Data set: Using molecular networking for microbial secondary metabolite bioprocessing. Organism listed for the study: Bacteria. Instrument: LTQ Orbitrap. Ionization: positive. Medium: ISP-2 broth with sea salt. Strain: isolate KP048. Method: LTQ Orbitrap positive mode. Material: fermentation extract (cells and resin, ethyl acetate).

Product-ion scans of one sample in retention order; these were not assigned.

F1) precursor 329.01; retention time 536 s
98.9843,15 | 174.9922,34 | 176.9892,17 | 251.0001,55 | 252.0034,8 | 252.9971,100 | 273.8180,8

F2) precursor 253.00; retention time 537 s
98.9844,100 | 174.9923,77 | 176.9893,69

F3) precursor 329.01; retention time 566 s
98.9842,14 | 174.9920,35 | 176.9890,15 | 250.9999,52 | 252.0031,8 | 252.9968,100 | 273.8181,8

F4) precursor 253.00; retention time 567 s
98.9843,100 | 174.9923,60 | 175.9966,5 | 176.9892,66

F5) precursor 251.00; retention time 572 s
98.9843,83 | 174.9921,100

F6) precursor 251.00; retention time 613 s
98.9843,74 | 174.9922,100

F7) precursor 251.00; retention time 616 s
98.9842,72 | 174.9920,100

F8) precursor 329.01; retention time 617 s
98.9843,14 | 174.9921,33 | 176.9891,14 | 251.0001,50 | 252.0035,7 | 252.9970,100 | 273.8181,8

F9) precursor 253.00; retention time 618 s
98.9842,100 | 174.9920,71 | 175.9955,7 | 176.9890,63

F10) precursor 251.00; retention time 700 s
98.9842,72 | 174.9921,100

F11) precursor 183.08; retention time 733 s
138.1280,9 | 141.0701,7 | 153.0700,32 | 154.0779,5 | 155.0856,100 | 155.1543,9 | 165.0700,31 | 183.0806,64

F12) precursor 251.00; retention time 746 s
98.9843,64 | 174.9922,100

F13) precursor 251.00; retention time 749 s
98.9843,78 | 174.9921,100

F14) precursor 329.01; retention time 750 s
98.9843,14 | 174.9921,35 | 176.9891,16 | 251.0001,53 | 252.0032,7 | 252.9970,100 | 273.8182,10

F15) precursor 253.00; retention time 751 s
98.9843,100 | 174.9921,70 | 176.9892,68

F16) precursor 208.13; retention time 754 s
148.1121,62 | 152.0706,100 | 176.1069,22

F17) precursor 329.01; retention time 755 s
98.9842,13 | 174.9921,33 | 176.9890,16 | 251.0000,51 | 252.0031,7 | 252.9969,100 | 273.8183,10

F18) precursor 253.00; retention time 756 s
98.9843,100 | 174.9922,67 | 176.9891,57 | 206.8018,4 | 238.8463,4 | 245.0812,4

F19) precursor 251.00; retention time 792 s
98.9843,70 | 174.9923,100

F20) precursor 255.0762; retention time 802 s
60.0530,5 | 63.0735,5 | 73.8778,6 | 87.0714,5 | 87.9721,6 | 88.0071,5 | 123.0546,5 | 188.2218,6 | 207.1752,5 | 252.2117,10 | 255.0763,100

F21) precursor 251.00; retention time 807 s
98.9843,75 | 174.9922,100

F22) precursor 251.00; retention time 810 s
98.9843,73 | 174.9921,100

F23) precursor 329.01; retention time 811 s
98.9842,17 | 174.9921,34 | 176.9891,16 | 250.9999,55 | 252.0034,8 | 252.9969,100 | 293.2107,12 | 311.2212,6

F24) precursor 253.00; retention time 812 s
98.9842,100 | 174.9920,63 | 176.9890,64

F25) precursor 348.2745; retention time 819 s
109.1006,6 | 149.1317,6 | 155.1057,39 | 159.1159,4 | 173.1161,34 | 177.1263,7 | 213.1471,100 | 277.2144,15 | 295.2246,69 | 313.2351,12

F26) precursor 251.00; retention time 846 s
98.9843,75 | 174.9922,100

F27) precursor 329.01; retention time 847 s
98.9843,12 | 174.9921,30 | 176.9890,16 | 246.8617,5 | 251.0000,52 | 252.0037,6 | 252.9969,100 | 264.8726,34 | 282.8833,33 | 283.0598,65 | 287.8883,48 | 305.8990,84 | 311.0547,8

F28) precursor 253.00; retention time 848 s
69.9938,4 | 98.9842,100 | 132.9794,4 | 170.9220,4 | 174.9921,65 | 176.9891,69 | 207.9400,4

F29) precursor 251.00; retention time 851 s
98.9843,82 | 174.9922,100

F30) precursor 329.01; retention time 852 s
98.9843,14 | 174.9922,30 | 176.9891,14 | 251.0001,52 | 252.0035,7 | 252.9970,100 | 273.8181,10 | 283.0598,11 | 287.8881,4 | 305.8986,8

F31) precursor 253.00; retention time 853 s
98.9843,100 | 174.9922,65 | 175.9956,5 | 176.9892,65 | 232.2423,4

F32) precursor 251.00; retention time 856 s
98.9842,72 | 174.9920,100

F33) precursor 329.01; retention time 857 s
98.9842,17 | 174.9921,38 | 176.9891,16 | 250.9999,59 | 252.0033,8 | 252.9969,100 | 283.0592,5

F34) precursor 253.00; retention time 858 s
98.9843,100 | 99.9530,4 | 100.9393,4 | 174.1982,4 | 174.9922,69 | 176.9892,69

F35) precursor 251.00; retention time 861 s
98.9843,71 | 174.9921,100

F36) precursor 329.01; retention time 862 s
98.9842,12 | 174.9920,36 | 176.9890,15 | 250.9999,56 | 252.0032,7 | 252.9969,100 | 273.8178,9

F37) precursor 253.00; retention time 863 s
98.1056,4 | 98.9843,100 | 130.0508,4 | 131.8815,4 | 141.9031,4 | 146.0753,5 | 158.0928,5 | 174.9921,75 | 175.9952,4 | 176.9891,70 | 203.1145,5 | 220.9284,5

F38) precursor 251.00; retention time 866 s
98.9843,73 | 174.9922,100

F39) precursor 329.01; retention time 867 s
98.9843,15 | 174.9921,35 | 176.9892,17 | 251.0001,52 | 252.0033,7 | 252.9970,100 | 273.8184,11

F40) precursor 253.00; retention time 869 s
56.0522,4 | 60.8852,4 | 63.9187,4 | 87.1071,4 | 98.9843,100 | 138.9322,4 | 174.9922,71 | 176.9892,77 | 207.2112,4
